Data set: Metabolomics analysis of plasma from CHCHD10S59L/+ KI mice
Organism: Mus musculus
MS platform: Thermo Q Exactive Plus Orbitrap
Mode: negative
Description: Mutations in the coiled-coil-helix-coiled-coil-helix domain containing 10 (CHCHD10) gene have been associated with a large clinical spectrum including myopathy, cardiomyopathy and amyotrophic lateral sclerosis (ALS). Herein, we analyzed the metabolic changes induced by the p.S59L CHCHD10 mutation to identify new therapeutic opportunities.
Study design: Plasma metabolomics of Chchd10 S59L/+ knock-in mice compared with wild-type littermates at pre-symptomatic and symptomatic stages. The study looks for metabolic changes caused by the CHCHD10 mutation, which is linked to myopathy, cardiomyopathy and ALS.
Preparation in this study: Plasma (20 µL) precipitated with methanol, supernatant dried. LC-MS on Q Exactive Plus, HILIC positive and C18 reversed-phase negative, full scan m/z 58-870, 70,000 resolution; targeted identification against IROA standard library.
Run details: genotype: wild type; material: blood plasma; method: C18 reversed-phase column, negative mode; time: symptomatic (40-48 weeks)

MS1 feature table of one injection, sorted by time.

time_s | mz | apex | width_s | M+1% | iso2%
36 | 205.861 | 2.4e5 | 18 | - | -
36 | 413.792 | 2.0e5 | 15 | - | -
36 | 239.903 | 7.8e5 | 22 | - | -
36 | 233.931 | 7.3e5 | 23 | - | -
36 | 233.947 | 2.7e5 | 21 | - | -
36 | 159.893 | 3.3e5 | 26 | - | -
36 | 161.925 | 1.9e5 | 19 | - | -
36 | 100.932 | 1.9e5 | 19 | - | -
36 | 305.968 | 1.8e5 | 21 | - | -
37 | 350.859 | 4.7e5 | 18 | - | -
37 | 311.852 | 4.1e5 | 21 | 9 | -
37 | 376.784 | 2.0e5 | 16 | - | -
37 | 278.854 | 7.3e5 | 17 | - | -
37 | 173.870 | 1.9e5 | 18 | - | -
37 | 119.034 | 4.0e5 | 18 | - | -
39 | 322.887 | 5.2e5 | 2 | - | -
39 | 482.812 | 4.7e5 | 2 | - | -
39 | 347.837 | 3.8e5 | 2 | 29 | 18
39 | 184.903 | 3.2e5 | 2 | 22 | 16
39 | 466.835 | 3.1e5 | 2 | 23 | 17
39 | 360.867 | 3.0e5 | 2 | 23 | 16
39 | 508.737 | 1.9e5 | 2 | - | -
39 | 405.864 | 9.6e5 | 2 | 25 | 12
39 | 421.842 | 6.6e5 | 2 | - | -
39 | 391.810 | 3.9e5 | 2 | 16 | -
39 | 200.880 | 3.8e5 | 2 | - | -
39 | 389.887 | 3.7e5 | 2 | 30 | 19
39 | 330.840 | 3.4e5 | 2 | - | -
39 | 314.862 | 3.0e5 | 2 | - | -
39 | 363.815 | 2.8e5 | 2 | - | -
39 | 278.908 | 2.7e5 | 2 | - | -
39 | 324.883 | 2.3e5 | 2 | - | -
39 | 247.886 | 2.1e5 | 2 | - | -
39 | 436.868 | 2.1e5 | 2 | - | -
39 | 439.815 | 1.8e5 | 2 | - | -
39 | 519.845 | 1.8e5 | 2 | - | -
39 | 273.911 | 1.7e5 | 2 | - | -
39 | 265.878 | 1.7e5 | 2 | - | -
39 | 418.895 | 9.5e5 | 1 | 20 | 20
39 | 230.909 | 9.2e5 | 2 | - | -
39 | 402.917 | 8.0e5 | 2 | 29 | 21
39 | 164.926 | 7.4e5 | 2 | - | -
39 | 434.873 | 4.7e5 | 2 | - | -
39 | 218.982 | 3.4e5 | 2 | - | -
39 | 118.965 | 3.2e5 | 3 | - | -
39 | 535.823 | 2.9e5 | 2 | 22 | 28
39 | 320.887 | 2.6e5 | 2 | - | -
39 | 308.906 | 2.4e5 | 2 | - | -
39 | 231.909 | 2.2e5 | 2 | - | -
39 | 102.987 | 2.0e5 | 3 | - | -
39 | 548.853 | 1.8e5 | 2 | - | -
39 | 225.897 | 1.0e6 | 25 | - | -
39 | 215.868 | 7.1e5 | 3 | - | -
39 | 217.865 | 5.2e5 | 2 | - | -
39 | 197.902 | 5.2e5 | 25 | - | -
39 | 114.987 | 4.4e5 | 2 | - | -
39 | 148.949 | 3.4e5 | 3 | 16 | 48
39 | 227.894 | 3.4e5 | 24 | - | -
39 | 122.893 | 2.9e5 | 12 | - | -
39 | 166.924 | 2.4e5 | 3 | - | -
39 | 207.836 | 2.4e5 | 26 | - | -
39 | 159.859 | 1.8e5 | 2 | - | -
39 | 199.899 | 1.7e5 | 25 | - | -
40 | 159.978 | 1.1e6 | 3 | 14 | -
40 | 113.925 | 9.1e5 | 21 | - | -
40 | 356.925 | 8.8e5 | 1 | 15 | -
40 | 359.872 | 7.2e5 | 1 | - | -
40 | 372.902 | 7.0e5 | 1 | - | -
40 | 343.894 | 5.9e5 | 1 | - | -
40 | 268.869 | 4.7e5 | 1 | - | -
40 | 178.948 | 4.1e5 | 3 | - | -
40 | 145.923 | 4.0e5 | 21 | - | -
40 | 132.867 | 3.8e5 | 1 | - | -
40 | 329.839 | 3.6e5 | 1 | - | -
40 | 473.852 | 3.1e5 | 1 | - | -
40 | 486.883 | 2.5e5 | 1 | - | -
40 | 134.864 | 2.2e5 | 1 | - | -
40 | 489.829 | 2.2e5 | 1 | - | -
40 | 340.947 | 2.0e5 | 1 | - | -
40 | 557.816 | 1.8e5 | 1 | - | -
40 | 298.897 | 1.8e5 | 1 | - | -
40 | 252.891 | 1.8e5 | 1 | - | -
40 | 132.922 | 1.1e6 | 3 | - | -
40 | 424.912 | 6.7e5 | 1 | - | -
40 | 440.889 | 6.0e5 | 1 | - | -
40 | 411.882 | 4.8e5 | 1 | - | -
40 | 508.876 | 4.8e5 | 1 | - | -
40 | 427.858 | 4.6e5 | 1 | - | -
40 | 492.899 | 4.6e5 | 1 | - | -
40 | 420.842 | 4.2e5 | 2 | - | -
40 | 495.846 | 2.9e5 | 1 | - | -
40 | 408.934 | 2.8e5 | 1 | - | -
40 | 560.886 | 2.8e5 | 1 | - | -
40 | 563.833 | 2.6e5 | 1 | - | -
40 | 336.856 | 2.5e5 | 1 | - | -
40 | 524.851 | 2.1e5 | 1 | - | -
40 | 303.914 | 2.1e5 | 2 | - | -
40 | 479.869 | 1.9e5 | 1 | - | -
40 | 320.879 | 1.8e5 | 1 | - | -
40 | 184.915 | 8.9e5 | 2 | - | -
40 | 430.929 | 7.9e5 | 2 | 18 | 14
40 | 439.889 | 5.6e5 | 2 | - | -
40 | 326.905 | 4.9e5 | 3 | - | -
40 | 102.956 | 4.8e5 | 2 | - | -
40 | 433.875 | 3.9e5 | 2 | - | -
40 | 576.863 | 3.5e5 | 1 | - | -
40 | 328.904 | 3.3e5 | 2 | - | -
40 | 297.901 | 3.2e5 | 2 | - | -
40 | 644.850 | 2.9e5 | 1 | - | -
40 | 342.872 | 2.9e5 | 1 | - | -
40 | 517.837 | 2.5e5 | 2 | - | -
40 | 488.829 | 2.4e5 | 2 | - | -
40 | 501.864 | 2.3e5 | 2 | - | -
40 | 274.886 | 2.2e5 | 1 | - | -
40 | 306.919 | 2.2e5 | 2 | - | -
40 | 258.918 | 2.1e5 | 4 | - | -
40 | 592.838 | 2.0e5 | 1 | - | -
40 | 260.917 | 2.0e5 | 2 | - | -
40 | 728.811 | 2.0e5 | 2 | - | -
40 | 660.825 | 1.9e5 | 2 | - | -
40 | 104.953 | 1.7e5 | 2 | - | -
41 | 530.867 | 1.1e6 | 2 | 10 | 15
41 | 514.893 | 1.0e6 | 2 | 13 | 10
41 | 462.880 | 9.3e5 | 3 | - | -
41 | 582.880 | 7.2e5 | 2 | 18 | 18
41 | 666.842 | 6.6e5 | 2 | 20 | 20
41 | 734.830 | 4.8e5 | 2 | 24 | 19
41 | 498.917 | 4.7e5 | 1 | 16 | -
41 | 387.875 | 4.6e5 | 4 | 26 | -
41 | 650.867 | 4.5e5 | 2 | - | -
41 | 381.862 | 3.0e5 | 3 | - | -
41 | 507.876 | 2.9e5 | 2 | - | -
41 | 718.855 | 2.8e5 | 2 | - | -
41 | 566.904 | 2.8e5 | 1 | - | -
41 | 802.817 | 2.7e5 | 2 | - | -
41 | 426.835 | 2.5e5 | 2 | - | -
41 | 238.932 | 2.5e5 | 2 | - | -
41 | 523.850 | 2.3e5 | 2 | - | -
41 | 412.865 | 2.0e5 | 3 | - | -
41 | 494.824 | 2.0e5 | 2 | - | -
41 | 634.892 | 1.9e5 | 2 | - | -
41 | 358.848 | 1.9e5 | 2 | - | -
41 | 464.878 | 1.7e5 | 2 | - | -
41 | 598.855 | 8.9e5 | 2 | 12 | 19
41 | 614.829 | 6.0e5 | 3 | 12 | 32
41 | 750.804 | 5.7e5 | 2 | - | -
41 | 682.816 | 5.6e5 | 3 | - | -
41 | 546.841 | 4.6e5 | 3 | - | -
41 | 455.863 | 3.8e5 | 4 | - | -
41 | 478.854 | 3.8e5 | 3 | - | -
41 | 818.791 | 3.2e5 | 2 | - | -
41 | 834.765 | 2.6e5 | 2 | - | -
41 | 449.850 | 2.5e5 | 2 | - | -
41 | 684.814 | 1.7e5 | 2 | - | -
41 | 786.842 | 1.7e5 | 2 | - | -
41 | 740.848 | 1.0e6 | 5 | - | -
41 | 656.886 | 5.0e5 | 4 | - | -
41 | 698.790 | 2.9e5 | 4 | - | -
41 | 410.866 | 2.9e5 | 4 | - | -
41 | 673.864 | 2.4e5 | 7 | - | -
41 | 630.803 | 2.4e5 | 3 | - | -
41 | 766.778 | 2.7e5 | 3 | - | -
41 | 562.814 | 2.5e5 | 3 | - | -
41 | 548.840 | 2.2e5 | 2 | - | -
42 | 808.835 | 5.8e5 | 3 | 12 | -
42 | 724.874 | 2.4e5 | 3 | - | -
42 | 714.764 | 1.7e5 | 3 | - | -
42 | 833.796 | 2.1e5 | 2 | - | -
42 | 112.952 | 1.7e5 | 5 | - | -
42 | 453.927 | 3.2e5 | 6 | - | -
42 | 714.841 | 2.9e5 | 5 | 31 | -
42 | 674.860 | 2.3e5 | 6 | - | -
42 | 782.828 | 2.3e5 | 2 | - | -
42 | 646.854 | 1.7e5 | 2 | - | -
42 | 741.851 | 1.7e5 | 3 | - | -
43 | 765.809 | 2.9e5 | 5 | - | -
43 | 790.815 | 2.7e5 | 5 | 55 | -
43 | 758.821 | 3.9e5 | 6 | - | -
43 | 773.298 | 2.1e5 | 5 | - | -
43 | 680.847 | 2.1e5 | 5 | - | -
43 | 182.977 | 2.6e5 | 7 | - | -
43 | 722.827 | 3.3e5 | 5 | - | -
43 | 639.823 | 2.3e5 | 5 | - | -
43 | 826.809 | 2.0e5 | 6 | - | -
44 | 764.809 | 6.2e5 | 5 | - | -
44 | 713.795 | 3.4e5 | 4 | - | -
44 | 386.940 | 2.4e5 | 6 | - | -
44 | 555.861 | 1.9e5 | 4 | - | -
44 | 848.770 | 7.3e5 | 5 | - | -
44 | 806.789 | 7.0e5 | 5 | 62 | -
44 | 738.802 | 6.9e5 | 5 | - | -
44 | 815.776 | 5.5e5 | 4 | - | -
44 | 696.821 | 4.3e5 | 4 | 44 | -
44 | 789.271 | 3.3e5 | 2 | - | -
44 | 770.750 | 2.9e5 | 3 | - | -
44 | 729.769 | 2.9e5 | 2 | - | -
44 | 866.790 | 2.9e5 | 4 | - | -
44 | 765.311 | 2.2e5 | 3 | - | -
44 | 731.317 | 1.8e5 | 5 | - | -
44 | 672.766 | 1.7e5 | 4 | - | -
44 | 366.868 | 1.0e6 | 3 | - | -
44 | 806.743 | 9.9e5 | 4 | 17 | -
44 | 789.771 | 9.0e5 | 4 | - | -
44 | 796.757 | 6.2e5 | 3 | - | -
44 | 781.783 | 5.4e5 | 5 | 39 | -
44 | 831.750 | 5.2e5 | 3 | - | -
44 | 747.789 | 5.0e5 | 4 | - | -
44 | 832.796 | 4.8e5 | 6 | - | -
44 | 839.737 | 4.1e5 | 3 | 35 | -
44 | 670.814 | 2.3e5 | 3 | 63 | -
44 | 656.792 | 2.3e5 | 5 | - | -
44 | 739.304 | 2.2e5 | 4 | 54 | -
44 | 798.257 | 2.1e5 | 2 | - | -
44 | 774.297 | 1.7e5 | 4 | - | -
44 | 748.834 | 1.7e5 | 6 | - | -
45 | 521.914 | 2.5e5 | 6 | - | -
45 | 823.265 | 2.4e5 | 4 | - | -
45 | 678.802 | 2.1e5 | 5 | - | -
45 | 724.780 | 2.0e5 | 5 | - | -
45 | 831.252 | 1.9e5 | 4 | 70 | -
45 | 707.811 | 1.9e5 | 5 | - | -
45 | 697.821 | 1.8e5 | 6 | - | -
45 | 807.291 | 1.8e5 | 5 | - | -
45 | 739.758 | 1.7e5 | 4 | - | -
45 | 212.921 | 8.7e5 | 4 | - | -
45 | 670.767 | 7.1e5 | 3 | 15 | -
45 | 730.815 | 6.0e5 | 5 | 53 | -
45 | 797.756 | 5.4e5 | 3 | - | -
45 | 605.876 | 4.3e5 | 6 | - | -
45 | 669.772 | 2.5e5 | 3 | - | -
45 | 816.279 | 2.4e5 | 4 | 72 | -
45 | 846.724 | 2.4e5 | 3 | 56 | -
45 | 130.963 | 2.3e5 | 2 | - | -
45 | 68.994 | 2.0e5 | 3 | - | -
45 | 713.297 | 1.9e5 | 4 | - | -
45 | 780.782 | 9.8e5 | 4 | - | -
45 | 773.797 | 8.9e5 | 5 | - | -
45 | 754.776 | 8.8e5 | 3 | 51 | -
45 | 746.789 | 8.1e5 | 4 | - | -
45 | 774.795 | 7.6e5 | 6 | - | -
45 | 822.763 | 7.3e5 | 4 | 72 | 31
45 | 864.744 | 6.8e5 | 4 | 76 | 36
45 | 538.884 | 6.3e5 | 6 | - | -
45 | 798.802 | 5.5e5 | 6 | - | -
45 | 763.762 | 4.1e5 | 2 | 38 | -
45 | 757.824 | 4.1e5 | 6 | - | -
45 | 728.769 | 3.4e5 | 2 | - | -
45 | 812.731 | 3.1e5 | 2 | 71 | -
45 | 768.704 | 2.5e5 | 3 | - | -
45 | 723.828 | 2.2e5 | 2 | - | -
45 | 84.989 | 2.1e5 | 8 | - | -
45 | 865.246 | 2.0e5 | 3 | 75 | -
45 | 778.737 | 2.0e5 | 3 | 70 | -
45 | 850.272 | 1.7e5 | 5 | - | -
45 | 814.776 | 9.6e5 | 5 | - | -
45 | 752.730 | 8.4e5 | 4 | 14 | 50
45 | 532.793 | 6.8e5 | 3 | - | -
45 | 690.833 | 6.6e5 | 6 | - | -
45 | 830.751 | 6.6e5 | 4 | - | -
45 | 537.888 | 6.3e5 | 6 | - | -
45 | 684.742 | 5.3e5 | 3 | - | -
45 | 836.691 | 3.1e5 | 3 | - | -
45 | 173.104 | 2.9e5 | 2 | - | -
45 | 266.939 | 2.9e5 | 5 | - | -
45 | 771.749 | 2.7e5 | 3 | - | -
45 | 298.881 | 2.7e5 | 4 | - | -
45 | 686.741 | 2.5e5 | 3 | - | -
45 | 534.792 | 2.5e5 | 3 | - | -
45 | 588.804 | 2.3e5 | 3 | - | -
45 | 832.751 | 2.3e5 | 3 | - | -
45 | 748.290 | 2.1e5 | 3 | - | -
45 | 755.278 | 2.0e5 | 3 | - | -
45 | 464.806 | 1.9e5 | 2 | - | -
45 | 747.291 | 1.9e5 | 5 | - | -
46 | 820.718 | 1.0e6 | 3 | 18 | 52
46 | 250.965 | 7.3e5 | 6 | - | -
46 | 739.802 | 5.8e5 | 3 | - | -
46 | 689.837 | 5.6e5 | 6 | - | -
46 | 849.770 | 5.2e5 | 4 | - | -
46 | 380.844 | 5.0e5 | 4 | - | -
46 | 712.795 | 4.6e5 | 5 | - | -
46 | 838.737 | 4.6e5 | 3 | - | -
46 | 762.763 | 4.5e5 | 3 | - | -
46 | 154.061 | 4.3e5 | 2 | - | -
46 | 129.962 | 3.7e5 | 4 | - | -
46 | 857.259 | 2.8e5 | 1 | 60 | -
46 | 847.724 | 2.8e5 | 4 | - | -
46 | 781.284 | 2.5e5 | 5 | 64 | -
46 | 815.278 | 2.4e5 | 5 | - | -
46 | 616.755 | 2.3e5 | 3 | - | -
46 | 797.258 | 2.3e5 | 1 | - | -
46 | 686.789 | 2.2e5 | 3 | 66 | -
46 | 798.758 | 2.1e5 | 4 | - | -
46 | 838.690 | 2.0e5 | 3 | - | -
46 | 740.754 | 1.8e5 | 3 | - | -
46 | 662.828 | 1.8e5 | 6 | - | -
46 | 799.800 | 3.4e5 | 7 | - | -
46 | 606.872 | 3.2e5 | 6 | - | -
46 | 849.272 | 2.1e5 | 5 | - | -
46 | 241.092 | 2.3e5 | 3 | - | -
47 | 381.862 | 2.3e5 | 2 | - | -
47 | 307.998 | 2.2e5 | 2 | - | -
47 | 172.022 | 8.1e5 | 3 | - | -
47 | 684.870 | 1.7e5 | 2 | - | -
47 | 584.935 | 4.7e5 | 2 | - | -
47 | 579.855 | 4.1e5 | 3 | - | -
47 | 636.949 | 3.4e5 | 2 | - | -
47 | 699.856 | 3.2e5 | 2 | - | -
47 | 199.033 | 2.9e5 | 3 | - | -
47 | 116.920 | 2.5e5 | 1 | - | -
47 | 683.882 | 2.3e5 | 2 | - | -
47 | 767.844 | 2.1e5 | 2 | - | -
47 | 704.937 | 2.1e5 | 2 | - | -
47 | 663.816 | 2.0e5 | 2 | - | -
47 | 432.986 | 8.9e5 | 2 | 10 | -
47 | 495.893 | 8.6e5 | 2 | 8 | 15
47 | 547.907 | 7.3e5 | 2 | - | -
47 | 448.960 | 5.7e5 | 3 | - | -
47 | 500.974 | 5.6e5 | 2 | - | -
47 | 380.973 | 4.5e5 | 3 | - | -
47 | 568.961 | 4.5e5 | 2 | - | -
47 | 715.830 | 4.0e5 | 2 | - | -
47 | 647.842 | 3.8e5 | 2 | - | -
47 | 132.922 | 3.5e5 | 2 | - | -
47 | 600.909 | 3.3e5 | 2 | - | -
47 | 615.894 | 3.3e5 | 2 | - | -
47 | 736.885 | 3.0e5 | 2 | - | -
47 | 668.897 | 2.9e5 | 2 | - | -
47 | 783.818 | 2.9e5 | 2 | - | -
47 | 720.910 | 2.7e5 | 2 | - | -
47 | 485.000 | 2.5e5 | 2 | - | -
47 | 804.872 | 1.8e5 | 1 | - | -
48 | 395.957 | 9.5e5 | 2 | 7 | -
48 | 427.905 | 9.3e5 | 3 | - | -
48 | 229.023 | 8.2e5 | 4 | - | -
48 | 479.919 | 8.2e5 | 2 | - | -
48 | 563.880 | 6.7e5 | 3 | 18 | 22
48 | 417.012 | 6.5e5 | 2 | - | -
48 | 516.947 | 5.6e5 | 2 | - | -
48 | 359.918 | 5.4e5 | 3 | - | -
48 | 631.868 | 5.2e5 | 3 | - | -
48 | 297.011 | 4.3e5 | 3 | - | -
48 | 652.923 | 4.1e5 | 2 | - | -
48 | 463.945 | 3.8e5 | 3 | - | -
48 | 79.956 | 3.0e5 | 1 | - | -
48 | 532.921 | 2.8e5 | 2 | - | -
48 | 443.879 | 2.7e5 | 3 | - | -
48 | 156.027 | 2.1e5 | 3 | - | -
48 | 851.805 | 2.1e5 | 2 | - | -
48 | 429.903 | 2.0e5 | 2 | - | -
48 | 595.829 | 1.7e5 | 2 | - | -
48 | 59.012 | 3.4e5 | 1 | - | -
48 | 322.014 | 3.2e5 | 2 | - | -
48 | 405.975 | 2.8e5 | 2 | - | -
48 | 511.867 | 2.5e5 | 3 | - | -
48 | 338.992 | 2.0e5 | 2 | - | -
48 | 531.932 | 1.9e5 | 3 | - | -
48 | 406.979 | 1.7e5 | 3 | - | -
48 | 202.012 | 2.7e5 | 3 | - | -
48 | 337.988 | 2.6e5 | 2 | - | -
48 | 444.008 | 2.2e5 | 2 | - | -
48 | 490.941 | 1.7e5 | 2 | - | -
48 | 275.956 | 5.0e5 | 3 | - | -
48 | 360.047 | 2.0e5 | 3 | - | -
48 | 422.953 | 1.8e5 | 2 | - | -
48 | 428.034 | 1.7e5 | 2 | - | -
49 | 242.075 | 7.2e5 | 2 | - | -
49 | 271.004 | 6.5e5 | 3 | - | -
49 | 236.015 | 6.1e5 | 3 | - | -
49 | 309.023 | 5.8e5 | 4 | - | -
49 | 292.059 | 5.2e5 | 3 | - | -
49 | 254.026 | 2.9e5 | 2 | - | -
49 | 319.977 | 2.8e5 | 2 | - | -
49 | 157.011 | 2.3e5 | 7 | - | -
49 | 286.978 | 2.3e5 | 4 | - | -
49 | 304.003 | 2.2e5 | 2 | - | -
49 | 258.050 | 1.8e5 | 3 | - | -
49 | 127.050 | 8.6e5 | 5 | - | -
49 | 128.034 | 7.4e5 | 5 | - | -
49 | 168.027 | 5.9e5 | 3 | - | -
49 | 438.076 | 4.9e5 | 3 | - | -
49 | 251.989 | 4.2e5 | 3 | - | -
49 | 569.935 | 1.7e5 | 1 | - | -
49 | 349.999 | 4.4e5 | 2 | - | -
49 | 334.025 | 4.0e5 | 2 | - | -
49 | 522.038 | 3.4e5 | 3 | - | -
49 | 214.033 | 3.1e5 | 4 | - | -
49 | 433.960 | 2.6e5 | 2 | - | -
49 | 506.064 | 2.1e5 | 2 | - | -
49 | 501.948 | 1.8e5 | 2 | - | -
49 | 429.009 | 1.7e5 | 1 | - | -
49 | 104.034 | 9.7e5 | 5 | - | -
49 | 79.956 | 6.1e5 | 4 | - | -
49 | 214.023 | 5.7e5 | 2 | - | -
49 | 214.048 | 5.3e5 | 3 | - | -
49 | 284.099 | 5.3e5 | 3 | - | -
49 | 266.037 | 4.5e5 | 5 | - | -
49 | 125.006 | 4.3e5 | 3 | - | -
49 | 277.059 | 4.2e5 | 2 | - | -
49 | 417.987 | 3.2e5 | 2 | - | -
